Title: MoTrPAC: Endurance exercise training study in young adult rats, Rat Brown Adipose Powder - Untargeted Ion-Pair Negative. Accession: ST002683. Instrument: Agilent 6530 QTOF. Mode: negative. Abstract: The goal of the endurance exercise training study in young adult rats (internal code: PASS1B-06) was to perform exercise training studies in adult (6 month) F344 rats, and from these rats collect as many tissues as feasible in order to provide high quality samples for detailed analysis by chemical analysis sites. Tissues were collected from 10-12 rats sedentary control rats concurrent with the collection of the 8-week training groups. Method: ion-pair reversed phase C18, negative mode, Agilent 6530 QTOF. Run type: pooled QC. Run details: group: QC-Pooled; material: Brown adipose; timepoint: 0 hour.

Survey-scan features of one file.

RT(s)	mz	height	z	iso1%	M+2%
829	828.063	2.1e3	-	-	-
830	645.021	3.0e3	-	-	-
830	964.267	2.8e3	-	-	-
830	664.025	2.6e3	-	-	-
830	510.269	2.3e3	-	-	-
831	498.289	7.4e3	1	32	-
831	988.267	3.1e3	-	-	-
831	763.034	3.0e3	-	-	-
831	834.057	2.7e3	-	-	-
831	796.041	2.6e3	-	-	-
831	573.004	2.5e3	-	-	-
831	827.047	2.3e3	-	-	-
832	1166.694	6.4e3	-	-	-
832	953.044	4.8e3	-	-	-
832	496.305	4.7e3	1	41	-
833	287.122	9.3e3	-	-	-
833	514.360	3.0e3	-	-	-
833	567.005	2.3e3	-	-	-
833	579.009	2.1e3	-	-	-
834	637.014	3.1e3	-	-	-
834	731.026	2.6e3	-	-	-
834	492.260	2.4e3	-	-	-
835	475.284	3.8e3	-	-	-
835	426.260	3.3e3	-	-	-
835	615.014	2.7e3	-	-	-
835	694.031	2.2e3	-	-	-
835	770.049	2.2e3	-	-	-
835	784.052	2.0e3	-	-	-
836	659.016	2.4e3	-	-	-
836	714.031	2.2e3	-	-	-
836	802.053	2.1e3	-	-	-
836	736.044	2.1e3	-	-	-
837	499.286	7.9e3	-	-	-
837	490.238	3.0e3	-	-	-
837	348.185	2.5e3	-	-	-
837	1143.060	2.4e3	-	-	-
837	1163.056	2.3e3	1	64	-
838	498.290	6.5e3	-	-	-
838	468.259	6.4e3	-	-	-
838	1189.061	2.0e3	-	-	-
839	411.249	9.3e3	-	-	-
839	1109.051	2.3e3	-	-	-
839	474.222	2.2e3	-	-	-
839	1051.045	2.2e3	-	-	-
839	1149.060	2.2e3	-	-	-
839	1181.057	2.2e3	-	-	-
839	1069.050	2.0e3	-	-	-
840	1081.717	8.5e3	-	-	-
840	572.310	3.4e3	-	-	-
840	1171.059	2.8e3	-	-	-
840	1125.050	2.6e3	1	57	-
840	1085.062	2.5e3	1	74	-
840	1167.054	2.5e3	-	-	-
840	1039.038	2.5e3	-	-	-
840	1145.058	2.4e3	-	-	-
840	1197.060	2.3e3	-	-	-
840	911.013	2.1e3	-	-	-
840	1187.061	2.1e3	-	-	-
840	1055.042	2.1e3	-	-	-
840	862.082	2.0e3	-	-	-
841	989.040	2.1e3	-	-	-
843	1081.680	9.5e3	-	-	-
843	980.987	3.9e3	-	-	-
843	581.248	3.8e3	-	-	-
843	1159.022	2.9e3	-	-	-
843	1109.013	2.5e3	-	-	-
843	993.010	2.2e3	-	-	-
843	1013.003	2.1e3	-	-	-
844	231.935	5.7e3	-	-	-
844	306.164	4.4e3	-	-	-
844	1179.020	2.8e3	-	-	-
844	1131.012	2.7e3	-	-	-
844	989.002	2.5e3	-	-	-
844	727.007	2.1e3	-	-	-
845	1037.991	4.1e3	-	-	-
845	1155.013	3.2e3	-	-	-
845	990.246	2.4e3	-	-	-
845	1015.005	2.1e3	-	-	-
846	1111.012	3.7e3	-	-	-
846	1029.008	2.9e3	-	-	-
846	1010.998	2.6e3	-	-	-
846	1033.006	2.5e3	-	-	-
846	115.916	2.4e3	-	-	-
846	1108.026	2.4e3	-	-	-
846	1007.000	2.2e3	-	-	-
846	1054.019	2.2e3	-	-	-
846	1027.001	2.1e3	-	-	-
848	316.910	5.9e3	-	-	-
848	1061.000	3.1e3	-	-	-
848	1195.018	3.1e3	-	-	-
848	1143.016	2.9e3	-	-	-
848	1169.015	2.8e3	-	-	-
848	1003.006	2.2e3	-	-	-
848	1050.017	2.0e3	-	-	-
849	1151.004	3.4e3	-	-	-
849	1140.996	3.2e3	-	-	-
849	415.335	2.7e3	-	-	-
849	1064.014	2.2e3	-	-	-
849	1060.012	2.2e3	-	-	-
849	1098.016	2.1e3	-	-	-
